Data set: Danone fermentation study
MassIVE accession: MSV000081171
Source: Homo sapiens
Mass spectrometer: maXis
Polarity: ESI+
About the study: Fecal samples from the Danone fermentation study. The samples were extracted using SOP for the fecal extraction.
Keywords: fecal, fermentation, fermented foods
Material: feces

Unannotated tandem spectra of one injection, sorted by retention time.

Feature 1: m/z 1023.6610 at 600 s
{"peaks": {"158.9602": 0.10,"226.9505": 0.40,"243.9416": 0.07,"265.9515": 0.07,"329.2370": 0.08,"337.0955": 0.08,"352.8938": 0.07,"362.9145": 0.11,"379.9168": 0.07,"430.9128": 0.10,"439.8808": 0.07,"480.8657": 0.07,"484.9767": 0.07,"566.8743": 0.07,"702.8662": 0.11,"770.8768": 0.07,"974.0801": 0.11,"988.6539": 0.36,"989.1588": 1.00,"989.5251": 0.07,"989.6823": 0.96,"990.1886": 0.94,"990.6877": 0.61,"991.2115": 0.17,"991.2639": 0.09,"991.6789": 0.08,"1012.3910": 0.07,"1018.6782": 0.13}}

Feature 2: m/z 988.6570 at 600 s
{"peaks": {"87.0433": 0.05,"158.9632": 0.03,"226.9514": 0.07,"294.9396": 0.02,"362.9229": 0.02,"371.2442": 0.02,"430.9109": 0.03,"566.8972": 0.02,"787.8389": 0.02,"912.6693": 0.01,"921.5864": 0.01,"936.6258": 0.02,"937.6475": 0.01,"951.6431": 0.01,"959.6304": 0.02,"965.5971": 0.01,"965.6577": 0.06,"966.1655": 0.08,"966.6575": 0.04,"967.1657": 0.04,"984.5402": 0.01,"984.7128": 0.01,"986.1899": 0.07,"986.6793": 0.12,"986.8889": 0.01,"987.0488": 0.02,"988.6591": 1.00}}

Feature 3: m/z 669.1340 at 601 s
{"peaks": {"158.9616": 0.01,"226.9511": 0.04,"362.9242": 0.02,"430.9117": 0.01,"666.4604": 0.01,"666.7099": 0.01,"666.7709": 0.14,"666.9923": 0.01,"667.1051": 0.17,"667.3676": 0.02,"667.4536": 1.00,"667.6314": 0.01,"669.1260": 0.02}}

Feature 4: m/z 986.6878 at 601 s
{"peaks": {"87.0442": 0.42,"131.1269": 0.12,"158.9624": 0.22,"184.8878": 0.14,"212.1372": 0.13,"226.9498": 1.00,"331.2137": 0.14,"337.1021": 0.21,"430.9100": 0.18,"447.3002": 0.12,"457.7877": 0.12,"561.3481": 0.12,"563.3781": 0.12,"647.3983": 0.17,"737.4908": 0.13,"853.5721": 0.14,"901.6153": 0.15,"911.6260": 0.13,"922.6470": 0.13,"953.6522": 0.12,"959.0038": 0.15,"965.6494": 0.76,"966.1530": 0.83,"966.6464": 0.54,"967.1525": 0.13,"967.6398": 0.28,"986.6870": 0.78}}

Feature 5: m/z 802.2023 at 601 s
{"peaks": {"99.0794": 0.06,"157.1213": 0.06,"158.9631": 0.22,"200.7876": 0.06,"226.9510": 1.00,"262.1736": 0.08,"362.9188": 0.26,"430.9102": 0.32,"431.9179": 0.07,"498.8948": 0.28,"499.7277": 0.08,"566.8912": 0.11,"633.9150": 0.07,"668.4435": 0.09,"685.4734": 0.07,"742.1502": 0.10,"757.5623": 0.08,"759.5148": 0.09,"783.0323": 0.09,"783.5430": 0.25,"783.8726": 0.25,"784.2115": 0.30,"784.5271": 0.07,"794.5486": 0.07,"799.2389": 0.07,"799.5201": 0.10,"800.0004": 0.10,"802.2084": 0.46}}

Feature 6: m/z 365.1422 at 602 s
{"peaks": {"90.9090": 0.02,"90.9764": 0.28,"158.9650": 0.14,"163.0720": 0.01,"184.8843": 0.01,"225.9247": 0.01,"226.9516": 0.23,"227.9521": 0.01,"228.9352": 0.01,"243.0453": 0.01,"252.8692": 0.01,"293.1327": 0.01,"294.2628": 0.01,"298.9667": 0.01,"319.0491": 0.01,"363.1177": 0.01,"363.2566": 0.03,"365.1370": 1.00}}

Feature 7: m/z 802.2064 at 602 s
{"peaks": {"90.9759": 0.12,"158.9669": 0.36,"226.9504": 1.00,"268.9737": 0.07,"362.9247": 0.12,"430.9151": 0.36,"431.9185": 0.10,"451.3515": 0.07,"498.9036": 0.30,"518.8328": 0.07,"566.8915": 0.11,"667.4462": 0.10,"667.7917": 0.13,"668.4568": 0.07,"721.7108": 0.07,"744.4879": 0.08,"783.5525": 0.17,"783.8726": 0.24,"784.1995": 0.16,"784.5522": 0.19,"786.4232": 0.07,"799.5369": 0.12,"800.0494": 0.12,"800.5472": 0.17,"802.2150": 0.59}}

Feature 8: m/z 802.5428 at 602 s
{"peaks": {"90.9801": 0.07,"158.9634": 0.17,"226.9521": 0.63,"362.9299": 0.16,"386.2817": 0.04,"406.9808": 0.04,"430.9180": 0.16,"498.9003": 0.12,"515.9113": 0.06,"560.8727": 0.04,"566.8913": 0.05,"705.4005": 0.06,"744.1454": 0.04,"779.2133": 0.04,"782.8694": 0.05,"783.4765": 0.04,"783.5366": 0.21,"783.8609": 0.14,"784.1992": 0.15,"784.2680": 0.05,"784.5479": 0.10,"787.1874": 0.05,"799.5280": 0.05,"799.9529": 0.04,"800.1027": 0.05,"800.5531": 0.04,"800.7690": 0.05,"802.5396": 1.00}}

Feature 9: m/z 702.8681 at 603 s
{"peaks": {"90.9786": 0.20,"117.0876": 0.06,"158.9642": 0.23,"161.0256": 0.07,"195.1053": 0.06,"226.9512": 1.00,"265.9638": 0.07,"294.9463": 0.12,"331.0159": 0.05,"337.1107": 0.08,"362.9237": 0.26,"363.9282": 0.06,"365.1357": 0.20,"380.6786": 0.06,"430.9169": 0.86,"498.8977": 0.23,"566.8860": 0.30,"591.0198": 0.06,"624.9054": 0.06,"667.8079": 0.06,"670.9371": 0.07,"698.9604": 0.09,"699.4659": 0.23,"699.9888": 0.17,"700.4921": 0.16,"700.8011": 0.10,"701.1392": 0.09,"701.1849": 0.06}}

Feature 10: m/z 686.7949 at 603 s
{"peaks": {"90.9754": 0.09,"226.9530": 0.15,"243.9443": 0.05,"294.9371": 0.04,"430.9070": 0.04,"603.4035": 0.04,"632.3827": 0.04,"632.4395": 0.04,"654.9509": 0.05,"661.4451": 0.04,"666.7697": 0.20,"667.0604": 0.04,"667.1082": 0.29,"667.4574": 0.96,"667.7899": 1.00,"667.9543": 0.07,"668.1279": 0.47,"668.2429": 0.04,"668.4526": 0.24,"668.7935": 0.11,"676.2979": 0.04,"683.4028": 0.05,"683.9492": 0.04,"684.1403": 0.05,"684.4665": 0.06,"684.9525": 0.05,"686.7960": 0.23}}

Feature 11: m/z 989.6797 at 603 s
{"peaks": {"87.0443": 0.02,"117.0915": 0.01,"216.9259": 0.01,"226.9491": 0.04,"362.9262": 0.02,"388.2350": 0.01,"389.2456": 0.01,"430.9042": 0.01,"461.0003": 0.01,"622.4280": 0.01,"855.8291": 0.01,"875.2731": 0.01,"899.4216": 0.01,"937.6362": 0.01,"959.6512": 0.01,"960.1458": 0.01,"965.6593": 0.04,"966.1669": 0.04,"966.6810": 0.01,"967.1719": 0.01,"986.1840": 0.04,"986.6066": 0.01,"986.6911": 0.03,"987.2072": 0.05,"987.3522": 0.01,"987.7169": 0.04,"988.0052": 0.01,"989.6841": 1.00}}

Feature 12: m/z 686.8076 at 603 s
{"peaks": {"158.9613": 0.10,"226.9497": 0.11,"227.8130": 0.05,"270.9751": 0.07,"352.8978": 0.05,"417.2027": 0.05,"488.8683": 0.05,"616.8808": 0.05,"627.1699": 0.05,"638.7780": 0.05,"645.0281": 0.05,"649.9022": 0.05,"666.7706": 0.19,"667.1118": 0.28,"667.4589": 1.00,"667.7250": 0.07,"667.7956": 0.65,"668.0816": 0.15,"668.1246": 0.65,"668.4580": 0.09,"668.7992": 0.13,"669.0441": 0.05,"672.4801": 0.05,"683.4459": 0.13,"684.1465": 0.05,"684.8395": 0.06,"686.8069": 0.70}}

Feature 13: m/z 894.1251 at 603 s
{"peaks": {"117.0908": 0.14,"158.9658": 0.08,"200.1099": 0.06,"216.9218": 0.27,"226.9526": 0.41,"270.9798": 0.08,"301.2072": 0.07,"307.7243": 0.07,"318.9616": 0.06,"377.9940": 0.09,"430.9470": 0.06,"479.9453": 0.06,"621.8625": 0.06,"671.1027": 0.07,"728.0276": 0.07,"756.9233": 0.06,"792.0857": 0.08,"803.3747": 0.07,"833.5681": 0.06,"841.8999": 0.12,"842.2618": 0.10,"842.5826": 0.07,"873.3751": 0.06,"878.9760": 0.06,"890.7652": 0.07,"891.2794": 0.08,"891.7191": 0.07,"894.1222": 1.00}}

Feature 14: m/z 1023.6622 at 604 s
{"peaks": {"158.9640": 0.14,"207.0490": 0.07,"226.9527": 0.44,"227.9571": 0.08,"337.1052": 0.08,"363.9373": 0.10,"365.1340": 0.17,"430.8687": 0.11,"430.9178": 0.17,"437.1767": 0.10,"545.3057": 0.07,"667.8047": 0.07,"960.1671": 0.08,"965.6681": 0.09,"966.1632": 0.13,"988.6622": 0.68,"989.0807": 0.10,"989.1686": 0.72,"989.5841": 0.12,"989.6888": 1.00,"990.1903": 0.88,"990.6943": 0.27,"991.2025": 0.23,"991.7017": 0.08,"1019.2122": 0.08,"1019.6946": 0.09,"1020.2120": 0.07,"1020.6828": 0.08}}

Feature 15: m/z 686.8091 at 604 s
{"peaks": {"87.0451": 0.13,"90.9785": 0.10,"158.9663": 0.09,"203.1448": 0.05,"216.9254": 0.09,"226.9560": 0.17,"299.1501": 0.04,"363.8540": 0.04,"420.9277": 0.05,"549.4465": 0.05,"550.9026": 0.05,"648.1163": 0.06,"662.5319": 0.05,"666.7753": 0.09,"667.1027": 0.20,"667.3419": 0.11,"667.4582": 0.81,"667.7949": 1.00,"668.1274": 0.50,"668.4570": 0.25,"668.7990": 0.09,"683.4568": 0.14,"684.4697": 0.16,"684.7933": 0.07,"684.9509": 0.08,"685.2675": 0.06,"686.8068": 0.77}}

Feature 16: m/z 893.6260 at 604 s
{"peaks": {"113.1346": 0.11,"158.9667": 0.25,"169.0822": 0.08,"172.9121": 0.12,"200.9477": 0.08,"216.9234": 0.17,"226.9503": 0.78,"252.8729": 0.11,"301.1395": 0.09,"336.9252": 0.10,"352.8928": 0.19,"362.9106": 0.11,"430.9191": 0.18,"498.9056": 0.16,"556.8608": 0.10,"566.8849": 0.14,"784.2045": 0.10,"786.3212": 0.09,"838.9125": 0.09,"842.2439": 0.13,"842.6578": 0.10,"866.9380": 0.09,"878.1374": 0.10,"878.5924": 0.17,"890.2805": 0.08,"890.6084": 0.12,"891.6479": 0.10,"893.6201": 1.00}}

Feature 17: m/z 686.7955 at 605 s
{"peaks": {"90.9775": 0.04,"117.1002": 0.04,"133.0886": 0.03,"158.9640": 0.08,"177.0950": 0.03,"200.1255": 0.03,"226.9516": 0.14,"243.9442": 0.03,"276.9841": 0.03,"350.8177": 0.03,"362.9165": 0.05,"371.2466": 0.04,"379.9255": 0.03,"504.3213": 0.03,"661.9299": 0.03,"666.7698": 0.16,"667.1069": 0.12,"667.4545": 1.00,"667.7875": 0.49,"668.1230": 0.40,"668.4570": 0.11,"668.7934": 0.07,"669.1365": 0.05,"683.4315": 0.06,"684.4681": 0.08,"684.9658": 0.03,"685.1523": 0.03,"686.8036": 0.94}}

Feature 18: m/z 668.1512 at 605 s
{"peaks": {"81.0303": 0.11,"158.9665": 0.23,"186.1249": 0.11,"197.1122": 0.09,"226.9508": 1.00,"306.2104": 0.11,"313.2038": 0.09,"362.9250": 0.33,"430.9155": 0.33,"447.2913": 0.22,"496.3339": 0.10,"505.3326": 0.10,"561.3717": 0.09,"563.3819": 0.12,"620.4054": 0.12,"621.4233": 0.13,"665.4493": 0.13,"666.1331": 0.18,"666.1969": 0.10}}

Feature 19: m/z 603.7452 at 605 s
{"peaks": {"90.9762": 0.39,"160.0358": 0.15,"161.0213": 0.15,"193.0401": 0.13,"200.9550": 0.19,"204.9891": 0.17,"205.0212": 0.14,"226.9491": 0.55,"265.9600": 0.17,"268.9603": 0.13,"294.9370": 0.38,"301.9059": 0.17,"308.9087": 0.13,"315.0946": 0.13,"336.9293": 0.17,"353.2039": 0.15,"362.9339": 0.27,"364.9312": 0.27,"451.8828": 0.14,"535.0327": 0.18,"538.2665": 0.18,"545.8806": 0.17,"595.1703": 0.17,"598.2246": 0.17,"601.4075": 0.14,"601.5172": 0.40,"601.5693": 0.14,"603.7440": 1.00}}

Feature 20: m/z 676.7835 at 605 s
{"peaks": {"158.9623": 0.06,"177.0131": 0.06,"200.9476": 0.06,"216.9251": 0.05,"226.1292": 0.06,"226.9531": 0.40,"230.9880": 0.05,"244.1683": 0.06,"265.9622": 0.07,"273.1656": 0.05,"301.1967": 0.08,"336.9358": 0.09,"337.1017": 0.37,"338.1170": 0.09,"362.9248": 0.09,"365.0950": 0.06,"365.1324": 1.00,"366.1382": 0.19,"412.2726": 0.06,"440.8368": 0.06,"472.9172": 0.06,"631.3971": 0.06,"640.4176": 0.06,"665.0550": 0.06,"673.1050": 0.13,"673.4807": 0.07,"673.7800": 0.06,"676.7884": 0.29}}

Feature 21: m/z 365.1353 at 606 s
{"peaks": {"90.9760": 0.13,"92.9814": 0.01,"158.9636": 0.13,"160.9699": 0.01,"161.0211": 0.01,"184.8907": 0.01,"217.9715": 0.01,"226.8879": 0.01,"226.9515": 0.17,"243.0975": 0.02,"266.9749": 0.01,"286.7679": 0.01,"298.9688": 0.01,"363.2376": 0.01,"365.1356": 1.00}}

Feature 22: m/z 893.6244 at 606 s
{"peaks": {"158.9622": 0.13,"187.1324": 0.07,"206.1374": 0.10,"216.9226": 0.08,"218.9149": 0.07,"226.9501": 0.39,"246.9932": 0.07,"265.9632": 0.12,"285.0705": 0.08,"311.9380": 0.10,"320.8606": 0.08,"352.8340": 0.10,"352.9091": 0.07,"362.9112": 0.09,"467.3217": 0.07,"498.8973": 0.13,"556.8640": 0.11,"621.4302": 0.08,"628.8943": 0.08,"760.8355": 0.08,"815.0612": 0.08,"841.5818": 0.14,"841.9192": 0.13,"858.4615": 0.10,"872.5966": 0.08,"884.0130": 0.08,"890.2785": 0.08,"893.6179": 1.00}}

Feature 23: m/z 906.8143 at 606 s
{"peaks": {"90.9761": 0.12,"158.9629": 0.18,"200.0244": 0.04,"200.9551": 0.07,"226.9493": 1.00,"227.9528": 0.05,"266.9615": 0.05,"362.9317": 0.37,"430.9110": 0.17,"465.2172": 0.06,"498.8900": 0.16,"566.8810": 0.09,"634.8750": 0.10,"636.1185": 0.04,"702.8644": 0.14,"770.8416": 0.09,"771.8452": 0.04,"774.8375": 0.04,"821.8843": 0.04,"872.5734": 0.07,"873.0744": 0.09,"873.6279": 0.04,"879.0916": 0.05,"892.8532": 0.06,"902.1113": 0.11,"902.6047": 0.18,"903.0965": 0.11,"903.6309": 0.13}}

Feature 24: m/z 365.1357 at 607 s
{"peaks": {"90.9763": 0.19,"158.9629": 0.20,"159.9655": 0.01,"184.8878": 0.01,"195.9019": 0.01,"226.9522": 0.18,"228.9574": 0.01,"243.0964": 0.01,"252.8754": 0.01,"306.2990": 0.01,"348.9764": 0.01,"363.1623": 0.01,"363.2446": 0.02,"365.1357": 1.00}}

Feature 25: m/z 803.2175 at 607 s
{"peaks": {"87.0448": 0.10,"158.9602": 0.29,"226.9511": 0.72,"230.9976": 0.06,"362.9268": 0.26,"364.6585": 0.06,"430.9122": 0.26,"447.2985": 0.07,"498.9006": 0.30,"515.4769": 0.07,"566.8801": 0.18,"567.8823": 0.07,"735.4926": 0.06,"750.1735": 0.08,"777.5328": 0.06,"778.1713": 0.07,"782.8723": 0.08,"783.5186": 0.13,"783.5551": 0.14,"783.8197": 0.07,"783.8740": 0.18,"784.2087": 0.11,"784.5366": 0.14,"787.2038": 0.10,"800.5540": 0.12,"801.2207": 0.09,"801.5548": 0.19,"803.2195": 1.00}}

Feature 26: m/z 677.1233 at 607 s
{"peaks": {"117.0916": 0.20,"158.9532": 0.05,"185.1161": 0.05,"205.0814": 0.05,"216.9222": 0.10,"226.9501": 0.28,"243.1550": 0.05,"244.1563": 0.05,"252.7254": 0.06,"256.1639": 0.05,"272.0550": 0.08,"337.1018": 0.34,"338.1111": 0.16,"365.1347": 1.00,"366.1391": 0.24,"367.1461": 0.07,"407.0231": 0.07,"408.2543": 0.08,"430.9015": 0.05,"472.9024": 0.07,"495.3252": 0.06,"610.9194": 0.07,"640.9080": 0.11,"661.3201": 0.08,"662.1048": 0.05,"675.1286": 0.05,"675.4417": 0.22,"677.1166": 0.38}}

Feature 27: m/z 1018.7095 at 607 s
{"peaks": {"158.9631": 0.13,"226.9532": 0.35,"236.9924": 0.07,"362.9264": 0.29,"379.9179": 0.07,"404.9057": 0.07,"430.9077": 0.09,"436.2765": 0.08,"469.1244": 0.07,"498.8983": 0.10,"566.8876": 0.07,"737.1695": 0.07,"782.5089": 0.07,"783.8939": 0.08,"842.5258": 0.07,"896.7836": 0.07,"908.9378": 0.08,"988.6804": 0.12,"989.1821": 0.26,"989.6919": 0.27,"990.1745": 0.41,"990.6999": 0.10,"991.6367": 0.08,"995.1787": 0.14,"1015.7021": 0.17,"1016.4678": 0.07,"1016.7103": 0.14,"1018.7036": 1.00}}

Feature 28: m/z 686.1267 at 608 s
{"peaks": {"158.9671": 0.05,"215.1486": 0.08,"226.9533": 0.12,"243.9464": 0.06,"305.8726": 0.04,"313.1983": 0.06,"351.0657": 0.05,"351.7311": 0.05,"371.2353": 0.07,"431.9454": 0.05,"549.1141": 0.05,"666.7966": 0.05,"667.4579": 0.27,"667.7950": 0.28,"668.1209": 0.12,"668.4566": 0.11,"681.5259": 0.05,"682.4812": 0.05,"683.4434": 0.07,"684.4602": 0.18,"686.1335": 1.00}}

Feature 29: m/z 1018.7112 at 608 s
{"peaks": {"87.0443": 0.05,"216.9243": 0.06,"226.9538": 0.29,"239.9661": 0.05,"270.9832": 0.06,"291.2173": 0.05,"311.9357": 0.05,"313.1397": 0.05,"336.9207": 0.05,"362.9283": 0.08,"379.9183": 0.06,"404.9498": 0.07,"430.9154": 0.05,"498.9076": 0.05,"562.3466": 0.05,"661.4429": 0.05,"719.8516": 0.08,"770.8599": 0.05,"863.5797": 0.05,"983.3917": 0.06,"988.6549": 0.17,"989.1458": 0.17,"989.6671": 0.08,"990.2379": 0.05,"990.6945": 0.06,"1014.9426": 0.05,"1016.7483": 0.11,"1018.7070": 1.00}}

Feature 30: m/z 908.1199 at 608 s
{"peaks": {"90.9756": 0.10,"158.9635": 0.32,"184.8941": 0.12,"217.0816": 0.09,"226.9507": 1.00,"249.1592": 0.09,"294.9418": 0.15,"362.9249": 0.71,"384.2473": 0.08,"430.9118": 0.42,"498.8995": 0.17,"566.8859": 0.18,"634.8806": 0.18,"640.9421": 0.08,"702.8609": 0.10,"770.7400": 0.08,"770.8452": 0.09,"803.5621": 0.10,"864.5957": 0.09,"874.5915": 0.13,"884.6279": 0.15,"885.1204": 0.11,"885.1474": 0.12,"899.1714": 0.08,"899.4468": 0.10,"905.7338": 0.08,"906.5712": 0.11,"908.1251": 0.96}}

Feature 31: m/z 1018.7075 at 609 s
{"peaks": {"81.0347": 0.03,"87.0460": 0.05,"158.9678": 0.05,"226.9528": 0.28,"332.1974": 0.03,"362.9267": 0.04,"406.9038": 0.04,"430.9130": 0.05,"760.8433": 0.03,"792.9138": 0.03,"878.7245": 0.03,"966.4081": 0.04,"979.6570": 0.05,"988.6699": 0.08,"988.7479": 0.04,"989.1688": 0.08,"989.6479": 0.04,"989.6901": 0.05,"990.2017": 0.09,"994.7029": 0.05,"995.0609": 0.03,"995.7075": 0.04,"996.6731": 0.03,"1015.3900": 0.07,"1015.7090": 0.06,"1016.1972": 0.03,"1016.7519": 0.03,"1018.7066": 1.00}}

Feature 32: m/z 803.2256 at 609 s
{"peaks": {"90.9767": 0.06,"120.9849": 0.05,"158.9629": 0.26,"216.9204": 0.05,"226.9530": 0.97,"258.9571": 0.05,"294.9415": 0.10,"337.1107": 0.06,"362.9296": 0.17,"421.9052": 0.06,"430.9126": 0.24,"498.9148": 0.23,"499.9046": 0.06,"566.8894": 0.05,"716.4568": 0.04,"759.2094": 0.06,"769.5298": 0.04,"783.8810": 0.16,"784.2133": 0.10,"790.1964": 0.05,"800.0192": 0.07,"800.2159": 0.06,"800.5565": 0.14,"800.9951": 0.04,"803.2210": 1.00}}

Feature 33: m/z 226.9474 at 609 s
{"peaks": {"83.0866": 0.02,"90.9773": 1.00,"92.9800": 0.02,"108.9887": 0.03,"111.1140": 0.04,"116.9748": 0.02,"123.9954": 0.01,"128.1365": 0.03,"144.1034": 0.03,"158.9646": 0.49,"159.1800": 0.01,"159.9688": 0.01,"161.9693": 0.02,"168.1780": 0.02,"184.2077": 0.02,"184.9859": 0.01,"188.1212": 0.01}}

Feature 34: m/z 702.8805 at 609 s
{"peaks": {"90.9776": 0.04,"158.9642": 0.37,"223.1171": 0.03,"226.9133": 0.05,"226.9527": 1.00,"228.9531": 0.07,"294.9362": 0.05,"359.0862": 0.04,"362.9278": 0.18,"365.1363": 0.17,"430.8467": 0.06,"430.9160": 0.51,"431.9269": 0.05,"434.9598": 0.03,"463.8550": 0.03,"498.8919": 0.08,"566.8876": 0.07,"634.8766": 0.05,"670.4520": 0.05,"683.4864": 0.03,"698.9646": 0.05,"699.4772": 0.13,"699.7150": 0.05,"699.9621": 0.06,"700.4850": 0.07,"700.7903": 0.07,"701.1357": 0.09,"701.2160": 0.04}}

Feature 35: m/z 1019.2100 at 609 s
{"peaks": {"158.9661": 0.11,"226.9534": 0.26,"319.9861": 0.04,"336.9238": 0.04,"352.8986": 0.05,"362.9264": 0.08,"365.1423": 0.05,"379.9126": 0.04,"563.3954": 0.04,"566.8969": 0.05,"676.8608": 0.04,"820.5988": 0.04,"988.6656": 0.11,"989.1737": 0.11,"990.1710": 0.06,"994.6724": 0.07,"994.7268": 0.07,"995.1749": 0.09,"996.3945": 0.04,"1015.2355": 0.07,"1015.7029": 0.08,"1016.2268": 0.06,"1016.6579": 0.04,"1016.7540": 0.07,"1017.4447": 0.06,"1017.5616": 0.04,"1017.6861": 0.99,"1019.2156": 1.00}}

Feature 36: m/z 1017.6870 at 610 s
{"peaks": {"90.9747": 0.09,"135.0053": 0.04,"158.9633": 0.09,"200.9531": 0.11,"226.9520": 0.32,"361.0300": 0.04,"362.9252": 0.04,"410.8701": 0.04,"429.2789": 0.04,"504.9563": 0.04,"514.8246": 0.04,"737.5013": 0.04,"763.1448": 0.04,"853.5862": 0.04,"864.9318": 0.04,"899.4711": 0.04,"930.5988": 0.04,"974.9841": 0.05,"988.6417": 0.04,"989.1790": 0.06,"989.6789": 0.06,"995.1870": 0.11,"995.7245": 0.06,"996.3917": 0.05,"996.6868": 0.04,"1015.1873": 0.04,"1015.7149": 0.04,"1017.6898": 1.00}}

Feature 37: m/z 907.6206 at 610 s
{"peaks": {"90.9778": 0.10,"158.9632": 0.24,"226.9526": 0.86,"294.9348": 0.11,"362.9258": 0.26,"430.9180": 0.13,"498.9080": 0.10,"566.9027": 0.11,"634.8753": 0.10,"635.8826": 0.11,"702.8702": 0.18,"770.8585": 0.16,"850.6246": 0.07,"860.9254": 0.09,"861.2701": 0.08,"861.5912": 0.11,"873.0837": 0.16,"873.5968": 0.10,"884.6134": 0.09,"892.3201": 0.06,"894.5823": 0.06,"895.2128": 0.06,"903.1121": 0.11,"903.9750": 0.06,"904.1440": 0.08,"904.9590": 0.07,"905.6515": 0.07,"907.6182": 1.00}}

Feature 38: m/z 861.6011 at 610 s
{"peaks": {"197.1154": 0.07,"226.9549": 0.55,"401.1199": 0.08,"420.9024": 0.08,"447.2954": 0.06,"490.7953": 0.08,"556.8567": 0.07,"642.4433": 0.08,"676.1070": 0.07,"723.0132": 0.06,"790.9490": 0.10,"796.4278": 0.08,"802.5369": 0.09,"803.2109": 0.06,"841.5745": 0.12,"841.9304": 0.07,"842.2437": 0.20,"843.5764": 0.07,"856.4188": 0.07,"857.7864": 0.09,"859.0515": 0.08,"859.0955": 0.07,"859.3010": 0.07,"859.4371": 0.07,"859.5792": 0.09,"859.6243": 0.07,"859.9454": 0.08,"861.6077": 1.00}}

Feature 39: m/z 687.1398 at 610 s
{"peaks": {"87.0447": 0.02,"117.0932": 0.02,"215.1439": 0.02,"216.9192": 0.01,"226.9493": 0.04,"247.8316": 0.02,"352.8945": 0.02,"362.9292": 0.01,"389.2566": 0.01,"447.3123": 0.01,"447.9026": 0.01,"496.3323": 0.01,"545.3712": 0.01,"666.7747": 0.02,"667.4565": 0.01,"667.7941": 0.02,"668.7939": 0.01,"680.1332": 0.01,"684.4636": 0.01,"684.8027": 0.02,"685.1475": 0.04,"685.2177": 0.01,"685.4373": 0.14,"687.1411": 1.00}}

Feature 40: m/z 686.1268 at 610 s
{"peaks": {"115.0747": 0.05,"117.0900": 0.07,"158.9683": 0.07,"186.1301": 0.04,"226.9515": 0.12,"229.1448": 0.04,"233.1760": 0.07,"345.2420": 0.07,"561.3601": 0.04,"649.4167": 0.05,"667.4639": 0.09,"667.7984": 0.07,"679.4620": 0.04,"682.6763": 0.05,"684.4736": 0.06,"686.1281": 1.00}}

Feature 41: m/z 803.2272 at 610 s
{"peaks": {"158.9657": 0.16,"226.9529": 0.89,"243.9393": 0.05,"244.1719": 0.08,"273.2030": 0.08,"313.1958": 0.06,"362.9263": 0.14,"430.9166": 0.32,"498.9047": 0.11,"499.8969": 0.06,"546.0063": 0.06,"629.8661": 0.06,"737.1959": 0.06,"748.5221": 0.06,"783.5406": 0.14,"783.8613": 0.06,"784.5427": 0.07,"786.8729": 0.11,"787.5262": 0.10,"799.5401": 0.07,"800.0276": 0.06,"800.5427": 0.10,"800.9031": 0.09,"801.2254": 0.07,"801.2747": 0.07,"801.4824": 0.09,"801.6757": 0.06,"803.2220": 1.00}}

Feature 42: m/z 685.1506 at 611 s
{"peaks": {"158.9670": 0.82,"200.1248": 1.00,"363.9126": 0.55,"379.9223": 0.52,"429.2859": 0.51,"445.2806": 0.83,"644.9266": 0.67,"667.1303": 0.57,"683.1351": 0.56,"683.4280": 0.63}}

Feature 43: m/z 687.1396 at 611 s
{"peaks": {"81.0318": 0.01,"158.9635": 0.01,"215.1454": 0.01,"226.9541": 0.02,"467.3118": 0.01,"525.3545": 0.01,"666.7793": 0.01,"667.4514": 0.01,"667.7997": 0.02,"670.8027": 0.01,"683.4534": 0.02,"684.4681": 0.02,"684.8107": 0.02,"685.1542": 0.02,"685.4436": 0.13,"685.4986": 0.02,"687.1396": 1.00}}

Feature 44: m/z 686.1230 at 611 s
{"peaks": {"87.0442": 0.06,"117.0901": 0.03,"158.9657": 0.04,"216.9204": 0.04,"226.9524": 0.06,"387.2567": 0.03,"409.2772": 0.03,"438.2887": 0.03,"563.3755": 0.04,"667.4438": 0.03,"671.1218": 0.05,"671.4512": 0.03,"683.4449": 0.04,"684.4446": 0.06,"686.1240": 1.00}}

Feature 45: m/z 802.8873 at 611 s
{"peaks": {"90.9737": 0.04,"157.1221": 0.04,"158.9642": 0.19,"224.9591": 0.04,"226.9508": 0.49,"243.9414": 0.03,"302.8587": 0.03,"362.9297": 0.15,"363.9351": 0.05,"378.8765": 0.03,"394.2542": 0.04,"430.9129": 0.15,"431.2781": 0.03,"449.2803": 0.04,"498.9042": 0.10,"583.3965": 0.04,"601.4575": 0.03,"783.8660": 0.07,"784.2100": 0.05,"786.1133": 0.04,"791.8646": 0.04,"793.5712": 0.03,"799.5109": 0.04,"799.6840": 0.03,"800.5326": 0.06,"801.0402": 0.03,"801.2255": 0.07,"802.8831": 1.00}}

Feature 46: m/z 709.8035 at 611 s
{"peaks": {"226.9560": 0.15,"261.2193": 0.07,"298.9576": 0.06,"309.1580": 0.08,"325.2116": 0.06,"337.0840": 0.06,"362.9263": 0.07,"365.1344": 0.27,"366.1418": 0.14,"437.1947": 0.06,"472.9058": 0.06,"598.0586": 0.07,"609.0930": 0.07,"672.4473": 0.06,"676.7780": 0.06,"686.1298": 0.20,"686.4534": 0.39,"686.8013": 0.77,"687.1417": 1.00,"687.4722": 0.46,"687.7187": 0.07,"687.8079": 0.24,"688.1385": 0.09,"706.1390": 0.12,"706.4843": 0.16,"706.8136": 0.09,"707.4460": 0.07,"707.4871": 0.13}}

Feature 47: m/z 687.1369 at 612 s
{"peaks": {"87.0450": 0.01,"226.9521": 0.02,"233.1718": 0.01,"247.8347": 0.01,"273.1772": 0.01,"325.2161": 0.01,"331.2184": 0.01,"344.9019": 0.01,"363.9137": 0.01,"525.3465": 0.01,"667.4550": 0.01,"668.1152": 0.01,"679.4734": 0.01,"682.2435": 0.01,"684.4678": 0.02,"684.8120": 0.01,"685.1485": 0.02,"685.4366": 0.14,"687.1378": 1.00}}

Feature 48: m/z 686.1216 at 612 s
{"peaks": {"117.0923": 0.04,"157.1043": 0.03,"226.9514": 0.06,"244.1661": 0.04,"248.1638": 0.04,"313.2029": 0.03,"545.8613": 0.03,"621.4285": 0.02,"667.4283": 0.04,"667.7946": 0.03,"670.7620": 0.03,"684.1084": 0.03,"684.4590": 0.07,"686.1220": 1.00}}

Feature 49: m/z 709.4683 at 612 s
{"peaks": {"158.9631": 0.10,"200.9514": 0.15,"226.9498": 0.12,"337.1065": 0.08,"337.9249": 0.05,"365.0802": 0.07,"365.1387": 0.29,"366.1462": 0.06,"367.1432": 0.06,"504.8460": 0.07,"596.0831": 0.06,"633.1868": 0.07,"659.7121": 0.06,"686.1224": 0.36,"686.2929": 0.08,"686.4470": 0.21,"686.7262": 0.05,"686.8057": 1.00,"687.1417": 0.82,"687.3022": 0.06,"687.4727": 0.61,"687.8045": 0.29,"688.1398": 0.15,"705.8051": 0.19,"706.1346": 0.22,"706.4934": 0.12,"706.8148": 0.06,"707.4854": 0.15}}

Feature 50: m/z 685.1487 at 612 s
{"peaks": {"117.0885": 0.33,"158.9667": 0.43,"186.1240": 0.50,"200.1188": 0.50,"226.9526": 1.00,"243.9396": 0.40,"258.1658": 0.34,"299.1514": 0.35,"305.8781": 0.34,"447.2950": 0.36,"467.2971": 0.45,"564.3734": 0.34,"670.7844": 0.68,"679.4610": 0.36,"680.9077": 0.39,"681.4390": 0.35,"683.4185": 0.50}}

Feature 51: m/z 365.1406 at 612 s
{"peaks": {"90.9242": 0.01,"90.9767": 0.18,"145.9074": 0.01,"158.9628": 0.10,"159.9647": 0.02,"160.9299": 0.01,"184.8896": 0.01,"194.0109": 0.01,"202.8955": 0.01,"226.9512": 0.19,"227.9761": 0.01,"228.9594": 0.01,"230.9712": 0.01,"294.9435": 0.01,"296.9882": 0.01,"298.9709": 0.01,"305.3295": 0.01,"363.1983": 0.01,"363.2459": 0.03,"365.1359": 1.00}}
